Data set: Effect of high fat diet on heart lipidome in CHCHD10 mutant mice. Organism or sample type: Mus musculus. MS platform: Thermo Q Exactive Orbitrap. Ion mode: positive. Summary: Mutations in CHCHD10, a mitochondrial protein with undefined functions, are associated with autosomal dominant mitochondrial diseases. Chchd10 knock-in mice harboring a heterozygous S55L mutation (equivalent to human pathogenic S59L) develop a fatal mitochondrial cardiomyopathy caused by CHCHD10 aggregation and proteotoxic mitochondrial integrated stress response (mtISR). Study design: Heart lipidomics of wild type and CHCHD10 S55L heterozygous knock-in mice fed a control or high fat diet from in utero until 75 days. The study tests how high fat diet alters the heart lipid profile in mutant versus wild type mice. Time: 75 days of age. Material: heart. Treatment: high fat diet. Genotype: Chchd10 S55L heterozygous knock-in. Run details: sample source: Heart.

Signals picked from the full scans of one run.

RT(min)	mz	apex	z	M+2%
19.23	522.5973	4.9e5	-	-
19.25	714.5436	2.4e6	1	-
19.27	774.5430	2.7e6	1	-
19.27	814.5141	1.4e6	-	-
19.27	818.6046	1.4e6	-	-
19.29	684.5551	5.9e6	1	-
19.29	888.6456	2.1e6	1	-
19.29	785.5865	1.3e6	-	-
19.29	736.5734	1.2e6	-	-
19.30	868.6013	1.1e6	-	-
19.30	550.6276	1.0e6	-	-
19.30	391.2836	8.4e5	-	-
19.32	822.5967	2.2e6	1	-
19.32	876.5859	2.2e6	1	-
19.34	790.5302	2.1e6	-	-
19.36	820.5840	5.3e6	1	-
19.38	895.6907	2.7e6	-	-
19.38	804.6245	1.9e6	-	-
19.38	882.6723	1.3e6	-	-
19.38	849.5836	9.5e5	-	-
19.38	808.6205	8.7e5	-	-
19.38	311.2576	8.1e5	-	-
19.40	766.6104	4.4e6	1	-
19.40	896.6896	2.7e6	-	-
19.40	573.4876	2.1e6	1	-
19.40	881.6753	1.4e6	-	-
19.40	812.5498	1.1e6	-	-
19.40	708.5555	1.0e6	-	-
19.40	848.6498	9.8e5	-	-
19.40	920.7492	9.2e5	-	-
19.40	388.3413	7.7e5	-	-
19.42	764.5588	3.3e6	-	-
19.42	531.4075	2.2e6	-	-
19.42	748.5819	7.9e5	-	-
19.42	632.5238	7.0e5	-	-
19.42	613.5546	6.5e5	-	-
19.44	794.5067	2.6e6	1	-
19.44	690.5777	9.7e5	-	-
19.44	890.6601	7.6e5	-	-
19.44	805.6260	6.9e5	-	-
19.44	914.6582	6.4e5	-	-
19.46	629.5497	3.5e6	1	-
19.46	832.5209	2.6e6	1	-
19.46	791.5383	9.6e5	-	-
19.46	525.5801	7.0e5	-	-
19.48	720.5522	8.2e5	-	-
19.50	732.5522	4.7e6	1	-
19.50	524.5760	1.2e6	-	-
19.52	676.5255	4.9e6	1	-
19.52	655.4686	2.9e6	-	-
19.52	716.5950	1.3e6	-	-
19.52	725.5253	9.4e5	-	-
19.52	686.5571	8.4e5	-	-
19.53	850.6283	5.7e6	1	20
19.53	639.4952	4.9e6	1	-
19.53	337.2730	4.7e6	1	-
19.53	707.4895	1.2e6	-	-
19.53	721.5043	7.7e5	-	-
19.53	758.6243	6.9e5	-	-
19.55	784.5789	5.9e6	1	-
19.55	723.5089	5.7e6	1	-
19.55	736.5431	5.6e6	1	-
19.55	1169.7375	4.7e6	1	-
19.55	708.5103	3.7e6	1	-
19.55	800.5542	3.3e6	1	-
19.55	853.6801	2.0e6	-	-
19.55	918.6834	1.8e6	-	-
19.55	502.2918	1.8e6	-	-
19.55	361.2732	1.4e6	-	-
19.55	685.4359	1.1e6	-	-
19.57	607.3908	2.3e6	-	-
19.57	756.5700	2.1e6	-	-
19.57	484.2813	1.8e6	-	-
19.57	392.2915	1.3e6	-	-
19.59	611.5405	4.3e6	1	-
19.59	787.6594	3.1e6	-	-
19.59	490.4249	2.6e6	1	-
19.61	473.3979	2.4e6	1	-
19.71	826.5713	5.2e6	1	-
19.71	889.7308	1.4e6	-	-
19.73	781.6221	4.0e6	1	-
19.73	540.5333	1.6e6	-	-
19.75	704.5559	5.8e6	1	-
19.75	866.6537	2.3e6	-	-
19.76	655.5645	4.1e6	1	-
19.76	844.6051	2.0e6	1	-
19.78	814.5676	5.4e6	1	34
19.80	818.5628	5.1e6	1	-
19.80	890.6610	1.4e6	-	-
19.80	801.6182	1.4e6	-	-
19.80	611.1842	8.8e5	-	-
19.82	815.7132	3.4e6	-	-
19.82	815.6971	2.6e6	-	-
19.82	802.5698	1.8e6	-	-
19.84	766.5740	4.4e6	1	-
19.84	587.5391	1.6e6	-	-
19.84	642.5168	1.0e6	-	-
19.84	735.5709	9.8e5	-	-
19.86	515.4125	5.8e6	1	-
19.86	532.4387	4.8e6	1	-
